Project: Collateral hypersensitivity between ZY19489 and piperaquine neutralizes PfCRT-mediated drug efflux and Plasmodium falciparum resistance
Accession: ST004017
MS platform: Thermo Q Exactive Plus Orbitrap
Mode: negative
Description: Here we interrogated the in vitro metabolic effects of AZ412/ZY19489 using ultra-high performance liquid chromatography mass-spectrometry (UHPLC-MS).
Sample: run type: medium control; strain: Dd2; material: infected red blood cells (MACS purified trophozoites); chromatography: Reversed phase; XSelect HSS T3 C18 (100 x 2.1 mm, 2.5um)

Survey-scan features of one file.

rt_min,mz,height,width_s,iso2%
13.97,173.082,9.3e5,9,-
13.97,164.035,6.2e5,5,-
14.03,174.957,7.3e6,5,-
14.05,265.083,6.7e5,2,-
14.07,174.957,3.7e7,2,-
14.07,191.092,1.7e6,12,-
14.07,265.083,1.1e6,4,-
14.07,196.939,6.9e5,9,-
14.08,372.903,6.2e5,14,-
14.11,200.953,1.2e6,3,-
14.11,195.992,6.7e5,4,-
14.13,174.956,9.9e7,2,-
14.14,138.971,2.6e6,5,6
14.15,350.921,4.7e7,8,2
14.15,526.885,2.0e7,8,3
14.15,156.946,1.2e7,7,1
14.15,702.849,5.3e6,7,5
14.15,358.907,1.8e6,7,2
14.15,878.813,9.5e5,6,4
14.16,176.960,1.3e6,9,-
14.16,534.870,6.3e5,8,5
14.17,175.960,1.1e6,10,-
14.17,174.953,9.6e5,8,-
14.18,143.071,1.1e6,33,-
14.18,550.843,1.1e6,6,-
14.18,726.807,6.5e5,6,5
14.19,374.879,2.2e6,8,3
14.20,403.832,6.4e5,13,-
14.21,311.001,1.5e6,6,9
14.22,214.181,1.0e6,48,-
14.27,156.946,5.9e6,5,-
14.28,194.927,4.1e6,2,-
14.29,214.181,1.2e6,6,-
14.29,196.923,7.9e5,2,-
14.30,201.077,1.5e6,2,-
14.31,448.888,3.2e6,11,4
14.32,272.924,1.6e7,5,4
14.34,194.927,4.7e7,4,9
14.34,173.082,7.7e5,14,-
14.36,370.892,2.1e6,7,8
14.36,195.927,7.3e5,7,-
14.37,140.967,1.0e6,8,-
14.38,155.071,2.9e6,4,-
14.38,156.946,2.7e6,4,-
14.39,173.082,1.3e6,4,-
14.39,115.040,1.1e6,9,-
14.42,155.071,6.3e6,2,-
14.43,173.082,1.2e6,7,-
14.44,174.957,2.4e7,4,-
14.44,156.946,2.8e6,4,-
14.46,172.041,8.6e5,2,-
14.48,191.093,1.1e6,15,-
14.49,350.921,4.4e6,16,-
14.49,156.946,2.8e6,3,-
14.49,526.885,8.8e5,11,3
14.50,111.082,2.6e6,10,-
14.51,155.071,1.3e7,2,1
14.51,191.093,9.8e5,7,-
14.51,227.964,8.9e5,5,9
14.54,155.071,1.1e7,8,-
14.57,174.957,1.8e7,10,-
14.58,173.082,1.8e6,4,-
14.61,173.082,2.0e6,6,-
14.63,175.097,4.6e6,3,1
14.65,191.093,6.3e5,9,-
14.66,145.087,2.6e6,3,-
14.71,143.035,1.5e6,2,-
14.73,145.087,4.9e6,5,1
14.73,156.946,1.4e6,4,-
14.75,143.035,1.5e7,2,1
14.77,174.957,1.3e7,4,-
14.77,155.071,6.7e6,9,-
14.78,143.035,1.9e7,6,1
14.79,112.937,1.8e6,3,-
14.82,112.937,2.0e6,4,-
14.85,155.071,5.6e6,11,-
14.86,141.017,1.2e6,39,-
14.88,268.119,1.6e6,4,-
14.89,211.098,6.6e5,7,-
14.91,232.155,7.2e5,21,-
14.99,174.957,9.9e6,17,-
14.99,198.077,1.3e6,4,-
14.99,218.140,8.2e5,53,-
15.01,155.071,3.5e6,4,-
15.06,155.071,3.0e6,4,-
15.11,218.140,8.4e5,30,-
15.17,159.103,3.6e6,3,-
15.17,157.087,1.9e6,7,-
15.21,157.087,6.3e6,2,-
15.25,155.072,4.7e6,11,-
15.26,159.102,3.6e7,5,1
15.26,203.110,1.4e6,8,43
15.26,327.199,7.2e5,5,-
15.26,273.113,6.8e5,7,19
15.28,157.087,1.5e7,4,1
15.28,160.106,3.2e6,5,-
15.29,156.103,1.3e6,22,-
15.29,289.185,6.3e5,14,-
15.30,190.051,9.2e5,5,-
15.31,157.087,1.4e7,6,1
15.31,155.072,7.4e6,6,1
15.31,159.102,2.5e7,4,-
15.31,288.182,3.8e6,14,-
15.31,200.986,1.0e6,2,6
15.31,264.137,6.5e5,20,31
15.32,274.166,7.4e5,20,-
15.36,174.957,8.1e6,10,-
15.36,165.019,1.3e6,6,-
15.36,187.098,1.1e6,11,-
15.37,159.103,1.1e7,3,-
15.41,145.087,8.5e6,4,-
15.44,144.067,2.5e6,3,-
15.45,225.113,8.5e5,2,-
15.46,145.087,1.2e7,5,1
15.49,157.087,3.7e6,2,-
15.51,225.113,2.0e6,3,-
16.05,286.239,8.6e5,9,1
16.20,301.250,9.4e5,10,1
16.41,371.060,8.6e5,7,5
16.71,319.213,6.9e5,6,1
16.74,286.239,1.0e6,9,1
16.79,406.282,9.9e5,9,3
16.82,282.148,6.6e5,8,32
17.14,318.154,6.4e5,9,2
17.31,300.255,5.0e6,3,-
17.35,286.239,1.6e6,8,1
17.35,406.279,1.5e6,8,2
17.35,405.283,7.7e5,8,-
17.36,300.254,1.0e7,7,1
17.46,288.182,5.9e6,8,1
17.46,274.166,7.5e5,8,-
17.51,270.244,3.1e6,14,1
17.51,310.239,6.7e5,7,2
17.54,284.223,6.6e5,8,-
17.59,284.187,7.8e5,7,-
17.60,272.187,1.8e6,7,1
17.71,399.323,1.4e6,8,2
17.78,353.049,2.5e7,2,5
17.79,353.280,8.0e5,8,2
17.80,529.013,1.0e6,5,4
17.86,274.203,1.0e6,8,-
17.87,270.244,3.2e6,7,1
17.94,254.140,1.0e7,5,1
17.96,469.292,2.5e6,5,4
17.96,284.187,8.5e5,6,-
17.96,455.313,6.5e5,7,4
17.97,453.298,2.1e7,5,4
17.97,475.279,1.7e6,5,3
17.97,360.162,7.8e5,6,7
17.97,308.148,7.6e5,8,-
17.97,436.319,6.5e5,5,-
17.97,525.355,6.5e5,6,-
17.98,332.170,5.8e6,9,2
17.98,331.174,2.8e6,9,-
17.99,300.255,4.2e6,8,1
18.08,264.197,2.2e6,7,1
18.08,353.282,6.9e5,7,-
18.09,340.213,2.2e6,8,2
18.09,308.128,1.4e6,6,32
18.09,272.151,1.1e6,6,-
18.09,253.156,7.1e5,12,-
18.15,385.308,7.1e5,9,-
18.16,282.208,2.4e6,6,1
18.16,342.229,8.7e5,9,-
18.19,292.177,9.1e5,8,-
18.23,300.254,9.5e6,6,1
18.23,406.279,1.0e6,5,-
18.24,284.260,3.1e7,2,-
18.24,270.135,4.7e6,5,1
18.25,266.176,1.8e6,6,-
18.27,390.285,2.0e6,6,2
18.27,389.288,9.7e5,6,42
18.28,284.260,4.6e7,5,1
18.28,346.277,3.7e6,6,6
18.28,345.281,8.6e5,6,76
18.28,569.527,8.6e5,4,6
18.29,359.292,8.4e5,8,-
18.31,298.202,3.8e6,5,1
18.32,348.165,9.3e5,7,-
18.32,466.293,7.6e5,5,-
18.32,513.428,7.0e5,6,5
18.34,288.181,3.0e6,7,1
18.38,340.213,2.3e6,7,-
18.41,253.192,1.1e6,6,-
18.45,332.170,3.9e6,6,2
18.45,285.263,3.3e6,8,-
18.46,453.298,1.3e7,4,4
18.46,475.279,1.4e6,5,3
18.46,443.314,7.3e5,5,-
18.47,331.174,2.0e6,7,26
18.47,360.162,6.4e5,5,7
18.50,467.313,1.0e6,5,-
18.50,469.329,9.1e5,7,4
18.51,272.151,1.1e6,6,-
18.52,258.171,2.6e6,6,-
18.53,258.135,1.3e6,6,-
18.53,302.198,1.3e6,7,-
18.53,346.186,8.4e5,6,-
18.55,274.203,1.5e6,7,-
18.56,296.187,8.2e6,5,1
18.59,270.172,8.4e5,8,-
18.60,437.303,6.7e5,7,-
18.64,282.172,1.1e6,13,-
18.64,282.949,8.2e5,4,4
18.67,311.198,2.2e6,6,-
18.71,298.202,2.1e7,5,1
18.71,334.179,1.1e6,5,30
18.72,264.197,3.7e6,6,1
18.72,307.155,2.1e6,5,-
18.72,286.166,7.8e5,6,-
18.72,404.227,7.1e5,6,-
18.73,268.192,1.6e6,7,-
18.73,300.218,9.9e5,6,-
18.78,268.156,1.4e6,5,-
18.79,258.171,1.0e6,5,-
18.80,343.261,7.4e5,6,-
18.80,356.208,6.7e5,7,-
18.81,282.208,2.2e6,6,-
18.81,256.156,1.1e6,8,-
18.85,280.192,8.5e6,6,1
18.91,295.203,1.1e6,12,-
18.93,342.302,7.5e5,6,-
18.95,306.193,2.8e6,6,-
18.97,346.186,1.1e6,5,-
18.97,312.218,7.1e5,11,-
18.99,296.187,7.0e6,6,1
18.99,316.213,2.4e6,5,-
18.99,266.213,1.2e6,6,-
18.99,298.275,9.1e5,11,-
19.00,402.212,8.5e5,6,-
19.01,278.177,9.5e5,6,-
19.01,338.198,8.5e5,6,-
19.04,328.286,7.0e5,6,-
19.05,399.323,7.4e6,6,3
19.05,339.302,2.1e6,6,2
19.05,375.279,1.2e6,5,33
19.06,385.308,6.5e5,7,-
19.09,342.229,5.4e6,6,2
19.09,451.355,6.8e5,6,-
19.10,328.213,1.1e6,22,12
19.11,282.208,4.1e6,8,1
19.11,318.184,1.3e6,6,29
19.11,343.260,1.0e6,6,-
19.14,326.198,8.2e5,26,-
19.15,366.302,8.0e5,5,17
19.15,315.229,1.0e6,14,-
19.15,342.302,6.9e5,6,-
19.19,348.201,7.9e5,6,64
19.19,335.211,6.6e5,6,30
19.20,281.224,2.4e6,6,-
19.21,310.203,8.3e6,5,1
19.21,384.240,1.0e6,5,-
19.22,385.271,2.9e6,6,3
19.22,314.198,7.1e5,29,-
19.25,319.216,6.8e5,5,30
19.25,328.286,6.6e5,5,-
19.27,381.276,7.7e5,6,-
19.28,312.291,4.4e6,5,2
19.34,354.229,4.0e6,5,2
19.34,280.192,3.7e6,6,2
19.34,326.234,2.7e6,5,-
19.34,340.213,1.5e6,17,-
19.35,300.218,8.4e5,12,-
19.35,344.245,8.0e5,24,-
19.36,383.256,1.1e6,11,-
19.37,282.208,3.8e6,6,1
19.37,396.324,2.1e6,5,3
19.37,284.223,6.5e5,11,-
19.38,416.022,1.1e7,5,4
19.38,402.007,1.3e6,5,5
19.39,256.192,1.6e6,10,-
19.39,293.176,1.0e6,6,-
19.39,284.187,6.9e5,10,-
19.40,295.203,1.3e6,13,-
19.40,407.256,6.9e5,5,-
19.41,296.187,5.4e6,5,1
19.45,369.240,3.7e6,5,3
19.45,309.219,7.7e5,7,-
19.45,278.176,7.5e5,12,-
19.46,312.291,6.7e6,8,2
19.46,399.323,5.4e6,6,2
19.46,375.279,1.4e6,5,32
19.46,374.309,6.9e5,8,-
19.47,348.266,4.8e6,5,2
19.47,353.245,3.8e6,5,2
19.47,384.243,9.7e5,5,32
19.48,343.261,1.2e6,9,-
19.49,266.213,1.2e6,8,-
19.49,297.219,8.2e5,6,-
19.50,276.161,1.4e6,5,-
19.50,342.302,8.3e5,8,-
19.51,342.229,4.9e6,6,1
19.51,269.187,2.6e6,5,-
19.51,318.184,2.1e6,5,31
19.51,305.164,1.2e6,5,31
19.52,397.308,8.5e5,6,-
19.55,350.234,1.4e6,5,-
19.55,326.234,1.1e6,6,-
19.55,389.258,6.6e5,6,31
19.58,314.198,1.0e6,6,-
19.59,264.197,9.7e5,7,-
19.60,265.229,3.7e6,5,-
19.60,341.245,1.2e6,6,-
19.62,256.192,1.9e6,5,-
19.62,380.244,1.5e6,7,-
19.63,300.218,1.0e6,10,-
19.64,326.307,3.1e7,5,2
19.64,388.324,3.1e6,5,3
19.64,324.219,8.2e5,7,-
19.64,387.328,7.3e5,5,89
19.65,367.260,6.7e7,5,3
19.65,473.284,5.3e6,6,3
19.65,735.528,3.6e6,4,9
19.65,472.289,2.4e6,5,-
19.65,382.260,1.4e6,10,-
19.66,730.502,1.3e6,4,11
19.66,366.302,1.3e6,5,-
19.66,295.239,7.8e5,5,-
19.67,395.292,4.7e6,6,3
19.67,362.235,2.4e6,6,2
19.67,408.239,9.6e5,6,-
19.68,268.192,1.6e6,6,-
19.69,677.487,1.6e6,4,9
19.70,383.256,1.2e6,7,-
19.71,335.271,1.0e6,5,-
19.72,309.219,4.4e6,5,-
19.72,345.195,4.2e6,5,31
19.72,369.240,3.0e6,5,18
19.72,299.234,1.5e6,20,-
19.73,295.203,1.1e6,5,-
19.73,391.274,9.1e5,6,32
19.73,415.318,9.0e5,6,-
19.74,435.287,7.2e5,13,-
19.75,394.260,4.9e6,5,3
19.76,334.239,1.6e6,6,-
19.79,316.250,2.1e6,5,-
19.80,329.245,8.0e5,8,-
19.81,544.967,7.0e5,4,-
19.82,280.192,3.7e6,6,1
19.82,270.208,1.3e6,9,-
19.82,453.370,6.5e5,5,-
19.84,354.229,6.4e6,5,2
19.85,282.208,2.7e6,6,-
19.86,342.229,4.5e6,6,2
19.86,337.287,1.2e6,6,-
19.86,318.185,9.0e5,6,36
19.87,328.213,8.9e5,7,-
19.88,326.307,2.4e7,5,2
19.88,388.325,2.6e6,5,4
19.88,432.331,8.8e5,6,-
19.89,409.344,2.6e6,10,3
19.89,252.161,1.2e6,6,-
19.90,437.339,2.7e6,5,4
19.90,357.313,1.6e6,5,-
19.92,381.276,4.3e6,5,2
19.92,349.227,7.5e5,5,31
19.92,313.250,6.3e5,5,-
19.92,254.213,2.7e6,5,-
19.95,336.201,3.5e6,5,-
19.95,335.205,1.8e6,5,25
19.95,341.245,1.1e6,6,-
19.95,292.194,8.3e5,5,11
19.95,343.261,7.1e5,6,-
19.97,395.292,2.2e6,6,3
19.97,277.181,2.1e6,5,-
19.99,332.187,1.1e6,6,-
20.00,279.208,1.1e6,6,-
20.01,282.208,3.4e6,7,-
20.01,316.250,2.7e6,5,-
20.01,256.229,6.6e5,5,-
20.04,394.260,7.4e6,5,2
20.04,312.219,7.5e5,10,-
20.04,370.216,7.0e5,5,32
20.04,380.245,6.8e5,6,-
20.05,369.276,7.7e5,16,-
20.07,277.145,2.1e6,6,-
20.07,272.223,1.8e6,5,-
20.07,594.964,7.5e5,4,-
20.07,308.200,7.4e5,5,34
20.08,396.276,4.3e6,8,3
20.08,321.219,1.4e6,5,-
20.16,323.235,8.4e5,6,-
20.16,383.256,6.9e5,7,-
20.17,413.303,1.1e6,8,-
20.17,343.261,1.1e6,6,-
20.17,353.282,8.1e5,6,-
20.17,362.234,7.1e5,5,-
20.19,263.213,6.1e6,5,1
20.20,257.166,1.0e6,5,-
20.20,428.874,8.8e5,5,82
20.20,415.318,7.9e5,17,-
20.20,488.895,7.4e5,5,83
20.20,332.245,6.6e5,5,-
20.21,391.274,9.9e5,6,30
20.22,453.370,2.6e6,6,4
20.22,404.281,8.4e5,6,-
20.24,371.328,6.5e6,5,2
20.24,409.308,1.9e6,5,3
20.27,282.208,1.4e7,5,1
20.27,342.229,7.3e6,5,2
